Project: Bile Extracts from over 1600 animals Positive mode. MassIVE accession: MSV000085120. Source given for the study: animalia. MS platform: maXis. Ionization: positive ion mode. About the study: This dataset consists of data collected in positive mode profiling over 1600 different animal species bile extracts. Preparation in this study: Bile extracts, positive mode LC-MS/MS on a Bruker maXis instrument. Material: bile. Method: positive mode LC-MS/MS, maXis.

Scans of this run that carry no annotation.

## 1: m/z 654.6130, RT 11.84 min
**+++ (> 33 %)** 654.611
**++ (8–33 %)** 135.002, 158.963, 321.143, 377.204, 421.234
**+ (≤ 8 %)** 162.015, 244.973, 254.156, 257.123, 270.978, 297.278, 314.996, 342.145, 358.952, 362.924

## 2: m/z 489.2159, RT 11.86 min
**+++ (> 33 %)** 146.979, 321.142, 421.227, 422.232
**++ (8–33 %)** 203.043, 221.049, 322.151, 423.237
**+ (≤ 8 %)** 146.940, 148.985, 162.046, 184.968, 423.196, 487.370

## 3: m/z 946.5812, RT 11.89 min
**+++ (> 33 %)** 146.982, 226.952, 627.528, 810.597, 811.599
**++ (8–33 %)** 158.965, 270.974, 421.214, 605.550, 628.538, 673.562, 751.525, 752.507, 799.622, 808.587, 810.468, 811.540, 812.548, 812.594, 877.739, 879.724, 880.728, 943.665, 944.723
**+ (≤ 8 %)** 421.242, 474.952, 625.485, 651.462, 752.464, 753.537, 772.645, 779.492, 779.564, 809.599, 878.719, 881.732

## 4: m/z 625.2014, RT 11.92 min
**+++ (> 33 %)** 421.227, 622.031
**++ (8–33 %)** 158.962, 221.048, 226.957, 264.266, 321.143, 351.960, 422.218, 623.033
**+ (≤ 8 %)** 203.041, 216.925, 229.143, 331.954, 393.975, 394.985, 422.153, 423.213, 423.235, 455.994, 477.982, 539.955, 541.001, 542.013, 621.905, 623.379, 623.430

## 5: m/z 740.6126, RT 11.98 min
**+++ (> 33 %)** 672.628, 673.603
**++ (8–33 %)** 673.548, 674.634, 737.484
**+ (≤ 8 %)** 146.980, 321.152, 331.176, 421.225, 670.625, 672.446

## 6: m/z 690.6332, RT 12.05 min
**+++ (> 33 %)** 421.232, 688.624
**++ (8–33 %)** 146.983, 184.071, 203.050, 226.948, 321.091, 321.137, 421.152, 422.202, 422.233, 423.238, 687.440
**+ (≤ 8 %)** 293.175, 359.259, 600.516, 688.492

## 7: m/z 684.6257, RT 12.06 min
**+++ (> 33 %)** 684.621
**++ (8–33 %)** 421.236
**+ (≤ 8 %)** 321.129

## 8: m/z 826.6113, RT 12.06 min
**+++ (> 33 %)** 690.633, 691.645
**++ (8–33 %)** 146.975, 226.951, 247.128, 421.240, 645.480, 646.446, 646.496, 688.616, 689.612, 690.544, 692.634, 769.449, 770.490, 823.641, 824.618
**+ (≤ 8 %)** 163.106, 216.917, 321.144, 337.263, 352.881, 420.896, 422.245, 623.514, 645.401, 687.644, 688.524, 689.528, 692.584, 760.593

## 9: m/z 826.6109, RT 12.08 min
**+++ (> 33 %)** 690.635, 691.637
**++ (8–33 %)** 146.981, 226.948, 247.132, 421.222, 645.491, 646.504, 688.617, 692.635, 769.459, 823.630
**+ (≤ 8 %)** 162.051, 184.073, 216.921, 247.091, 270.981, 321.143, 337.271, 421.187, 422.248, 423.226, 526.256, 567.414, 623.490, 623.538, 646.444, 688.535, 689.619, 690.460, 782.479, 824.643

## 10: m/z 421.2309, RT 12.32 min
**+++ (> 33 %)** 146.978, 184.070, 221.053, 321.139, 421.232
**++ (8–33 %)** 124.995, 163.013, 191.001, 203.046, 335.165
**+ (≤ 8 %)** 140.998, 141.086, 142.981, 145.013, 146.949, 170.986, 178.978, 181.023, 183.034, 184.998, 187.006, 188.988, 199.018, 201.005, 205.016, 205.055, 219.013, 222.053, 247.069, 322.144, 331.128, 333.153, 337.168, 351.159, 367.203, 419.249

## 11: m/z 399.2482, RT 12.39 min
**+++ (> 33 %)** 184.070, 317.176, 335.186
**++ (8–33 %)** 115.958, 124.996, 133.974, 163.013, 199.073, 214.930, 216.975, 256.000, 264.267, 311.295, 318.184, 319.189, 331.205, 336.197, 337.203
**+ (≤ 8 %)** 95.083, 96.082, 102.968, 116.971, 146.999, 177.970, 181.021, 221.986, 243.929, 245.948, 250.915, 258.004, 262.250, 274.017, 285.124, 337.158, 338.198, 375.960

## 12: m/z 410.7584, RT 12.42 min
**+++ (> 33 %)** 335.180, 337.201, 339.222, 343.196, 361.206
**++ (8–33 %)** 125.002, 163.016, 181.024, 184.072, 264.254, 317.177, 319.188, 337.140, 341.220, 344.204, 355.220, 357.224
**+ (≤ 8 %)** 109.099, 164.998, 216.972, 253.103, 258.038, 317.135, 321.192, 323.226, 335.102, 336.192, 338.187, 338.212, 339.147, 345.206, 356.213, 360.214, 362.227, 396.091, 407.136

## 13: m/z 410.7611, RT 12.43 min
**+++ (> 33 %)** 337.204, 339.216, 343.192
**++ (8–33 %)** 124.999, 163.014, 181.025, 184.071, 216.979, 317.172, 319.163, 319.198, 321.218, 335.193, 338.204, 339.176, 340.220, 344.186, 355.213, 357.220, 361.199, 363.227
**+ (≤ 8 %)** 136.996, 164.989, 258.042, 258.906, 264.270, 313.196, 318.181, 335.150, 336.179, 341.170, 341.233, 343.122, 353.200, 359.227, 362.201

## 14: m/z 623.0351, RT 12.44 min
**+++ (> 33 %)** 477.992, 540.006, 623.031
**++ (8–33 %)** 331.954, 351.959, 393.970, 413.972, 415.973, 455.984, 457.988, 475.994, 478.981, 541.007, 558.015
**+ (≤ 8 %)** 204.969, 269.931, 287.949, 289.931, 292.920, 332.943, 352.933, 353.948, 371.965, 373.961, 395.952

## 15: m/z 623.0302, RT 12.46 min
**+++ (> 33 %)** 477.984, 540.007, 558.016, 623.033
**++ (8–33 %)** 289.947, 291.943, 331.945, 351.956, 393.971, 413.976, 415.971, 455.987, 475.997, 541.005
**+ (≤ 8 %)** 125.988, 245.938, 269.942, 287.932, 290.926, 292.920, 333.949, 373.969, 416.958, 457.984, 478.984, 559.022

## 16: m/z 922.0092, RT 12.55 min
**+++ (> 33 %)** 922.009
**++ (8–33 %)** 301.125
**+ (≤ 8 %)** 163.149, 186.063, 300.253, 350.909, 421.232, 644.014, 645.002, 677.982, 743.811, 898.469

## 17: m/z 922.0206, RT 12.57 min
**+++ (> 33 %)** 922.012
**++ (8–33 %)** 301.137
**+ (≤ 8 %)** 121.073, 163.004, 193.990, 226.929, 301.051, 302.123, 302.150, 303.143, 315.865, 359.155, 421.224, 443.843, 536.127, 622.015, 644.023, 645.020, 678.969, 770.789, 790.001

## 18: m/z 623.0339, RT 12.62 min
**+++ (> 33 %)** 477.989, 540.005, 623.030
**++ (8–33 %)** 289.944, 331.954, 351.959, 393.969, 413.976, 415.971, 455.989, 457.989, 475.991, 541.009, 558.019
**+ (≤ 8 %)** 287.945, 290.926, 329.955, 352.944, 353.954, 373.962

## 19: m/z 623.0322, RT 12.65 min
**+++ (> 33 %)** 477.990, 540.006, 623.031
**++ (8–33 %)** 331.951, 351.957, 393.971, 413.977, 415.977, 455.987, 475.992, 541.010, 558.016
**+ (≤ 8 %)** 204.973, 289.942, 290.926, 291.936, 329.961, 373.960, 395.968, 457.983, 478.985, 559.021

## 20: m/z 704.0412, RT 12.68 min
**+++ (> 33 %)** 184.073, 644.009
**++ (8–33 %)** 184.024, 185.076, 421.228, 643.849, 645.003
**+ (≤ 8 %)** 343.900, 377.218, 447.940, 472.428, 484.368

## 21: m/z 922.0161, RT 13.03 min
**+++ (> 33 %)** 922.017
**+ (≤ 8 %)** 146.973, 299.118, 301.087, 301.134, 302.138, 421.235, 453.954, 514.416, 540.744, 643.990, 677.984, 789.972

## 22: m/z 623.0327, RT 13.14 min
**+++ (> 33 %)** 477.990, 540.005, 558.016, 623.033
**++ (8–33 %)** 331.952, 351.959, 393.969, 413.972, 415.970, 455.988, 475.992, 541.010
**+ (≤ 8 %)** 125.989, 204.972, 269.934, 287.946, 289.940, 290.927, 291.939, 329.959, 352.936, 353.953, 373.965, 395.964, 416.953, 457.982, 478.982

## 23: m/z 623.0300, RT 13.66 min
**+++ (> 33 %)** 477.991, 540.006, 558.017, 623.032
**++ (8–33 %)** 331.953, 351.960, 393.969, 413.978, 415.971, 455.986, 475.993, 541.002
**+ (≤ 8 %)** 125.988, 204.974, 269.937, 287.951, 289.942, 290.926, 291.939, 329.961, 333.947, 353.956, 395.967, 457.984, 478.983, 559.019
